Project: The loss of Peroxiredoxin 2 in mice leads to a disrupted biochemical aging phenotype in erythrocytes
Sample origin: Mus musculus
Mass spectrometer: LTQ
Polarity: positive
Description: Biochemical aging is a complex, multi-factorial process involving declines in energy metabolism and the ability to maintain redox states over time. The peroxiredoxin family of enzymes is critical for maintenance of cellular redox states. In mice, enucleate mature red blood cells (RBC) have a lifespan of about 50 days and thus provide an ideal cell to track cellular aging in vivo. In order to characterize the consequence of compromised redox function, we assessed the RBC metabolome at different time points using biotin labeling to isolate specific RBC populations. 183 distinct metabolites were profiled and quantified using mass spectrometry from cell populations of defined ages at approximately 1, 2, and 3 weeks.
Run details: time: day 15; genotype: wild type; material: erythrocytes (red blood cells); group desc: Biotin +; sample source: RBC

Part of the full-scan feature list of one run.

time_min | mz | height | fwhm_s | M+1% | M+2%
5.61 | 772.2 | 2.5e4 | 3 | - | -
5.61 | 435.0 | 2.4e4 | 2 | - | -
5.61 | 799.4 | 9.0e3 | 2 | - | -
5.62 | 792.5 | 6.3e4 | 8 | - | -
5.62 | 808.5 | 3.7e4 | 3 | - | -
5.62 | 211.2 | 1.1e4 | 3 | - | -
5.62 | 134.2 | 1.1e4 | 1 | - | -
5.62 | 704.5 | 2.2e4 | 6 | - | -
5.62 | 415.5 | 1.0e4 | 3 | - | -
5.62 | 658.6 | 8.4e3 | 3 | - | -
5.63 | 723.5 | 7.3e4 | 3 | 31 | -
5.63 | 732.5 | 6.2e4 | 5 | - | -
5.63 | 404.3 | 5.0e4 | 2 | 29 | -
5.63 | 724.3 | 4.2e4 | 4 | 23 | -
5.63 | 570.4 | 3.6e4 | 2 | 42 | -
5.63 | 708.5 | 2.5e4 | 3 | - | -
5.63 | 714.7 | 2.2e4 | 3 | - | -
5.63 | 541.4 | 1.9e4 | 2 | - | -
5.63 | 891.6 | 1.8e4 | 3 | - | -
5.63 | 433.7 | 1.4e4 | 2 | - | -
5.63 | 728.5 | 1.2e4 | 2 | - | -
5.63 | 634.2 | 1.1e4 | 2 | - | -
5.63 | 700.1 | 9.7e3 | 3 | - | -
5.63 | 892.7 | 3.6e4 | 3 | - | -
5.63 | 693.3 | 3.2e4 | 6 | - | -
5.63 | 895.0 | 2.0e4 | 1 | - | -
5.63 | 547.2 | 1.6e4 | 3 | - | -
5.63 | 686.7 | 1.0e4 | 4 | - | -
5.63 | 221.2 | 9.5e3 | 4 | - | -
5.63 | 616.4 | 8.9e3 | 3 | - | -
5.63 | 615.5 | 8.5e3 | 3 | - | -
5.64 | 891.1 | 3.4e4 | 2 | - | -
5.64 | 730.6 | 2.5e4 | 3 | - | -
5.64 | 512.1 | 1.8e4 | 3 | - | -
5.64 | 540.2 | 1.5e4 | 2 | - | -
5.64 | 689.3 | 1.4e4 | 2 | - | -
5.64 | 554.5 | 1.4e4 | 5 | - | -
5.64 | 888.7 | 1.1e4 | 3 | - | -
5.65 | 438.4 | 4.4e4 | 2 | - | -
5.65 | 483.4 | 2.2e4 | 2 | - | -
5.65 | 443.5 | 1.6e4 | 2 | - | -
5.65 | 568.0 | 1.4e4 | 2 | - | -
5.65 | 485.2 | 1.3e4 | 3 | - | -
5.65 | 444.5 | 1.3e4 | 5 | - | -
5.65 | 569.0 | 9.8e3 | 3 | - | -
5.65 | 884.9 | 9.1e3 | 3 | - | -
5.65 | 692.3 | 4.8e4 | 4 | - | -
5.65 | 831.8 | 3.1e4 | 3 | - | -
5.65 | 256.3 | 2.7e4 | 4 | - | -
5.65 | 806.3 | 2.2e4 | 5 | - | -
5.65 | 644.3 | 2.1e4 | 3 | - | -
5.65 | 844.6 | 1.8e4 | 5 | - | -
5.65 | 846.5 | 1.4e4 | 4 | - | -
5.65 | 272.3 | 1.2e4 | 5 | - | -
5.65 | 643.5 | 8.1e3 | 2 | - | -
5.65 | 291.3 | 8.0e3 | 2 | - | -
5.65 | 611.7 | 7.4e3 | 4 | - | -
5.66 | 754.8 | 4.8e4 | 4 | - | -
5.66 | 306.1 | 4.0e4 | 2 | - | -
5.66 | 745.8 | 3.0e4 | 3 | - | -
5.66 | 350.2 | 3.0e4 | 2 | - | -
5.66 | 744.0 | 2.5e4 | 5 | - | -
5.66 | 187.1 | 2.2e4 | 4 | - | -
5.66 | 298.4 | 2.1e4 | 11 | - | -
5.66 | 312.5 | 2.0e4 | 2 | - | -
5.66 | 770.5 | 2.0e4 | 3 | - | -
5.66 | 744.5 | 2.0e4 | 4 | - | -
5.66 | 678.4 | 2.0e4 | 3 | - | -
5.66 | 393.3 | 1.5e4 | 2 | - | -
5.66 | 131.2 | 1.4e4 | 6 | - | -
5.66 | 292.2 | 1.2e4 | 20 | - | -
5.66 | 871.5 | 1.2e4 | 4 | - | -
5.66 | 590.4 | 1.1e4 | 4 | - | -
5.66 | 630.3 | 1.1e4 | 3 | - | -
5.66 | 237.2 | 1.1e4 | 5 | - | -
5.66 | 883.0 | 8.6e3 | 3 | - | -
5.66 | 252.1 | 8.5e3 | 6 | - | -
5.66 | 674.7 | 8.3e3 | 3 | - | -
5.67 | 382.3 | 3.3e4 | 21 | - | -
5.67 | 854.4 | 3.3e4 | 5 | - | -
5.67 | 337.1 | 2.9e4 | 9 | - | -
5.67 | 421.3 | 2.3e4 | 3 | - | -
5.67 | 824.3 | 2.3e4 | 4 | - | -
5.67 | 696.5 | 1.9e4 | 3 | 39 | -
5.67 | 798.6 | 1.9e4 | 7 | - | -
5.67 | 743.4 | 1.8e4 | 4 | - | -
5.67 | 910.2 | 1.8e4 | 3 | - | -
5.67 | 215.2 | 1.5e4 | 2 | - | -
5.67 | 640.4 | 1.4e4 | 5 | - | -
5.67 | 848.5 | 1.4e4 | 9 | - | -
5.67 | 179.1 | 1.4e4 | 3 | - | -
5.67 | 373.3 | 1.4e4 | 2 | - | -
5.67 | 748.7 | 1.3e4 | 5 | - | -
5.67 | 296.3 | 1.2e4 | 8 | - | -
5.67 | 639.7 | 9.5e3 | 4 | - | -
5.67 | 600.3 | 9.4e3 | 2 | - | -
5.67 | 465.2 | 9.3e3 | 3 | - | -
5.67 | 329.4 | 5.2e4 | 2 | - | -
5.67 | 524.4 | 4.1e4 | 2 | - | -
5.67 | 814.3 | 3.3e4 | 9 | - | -
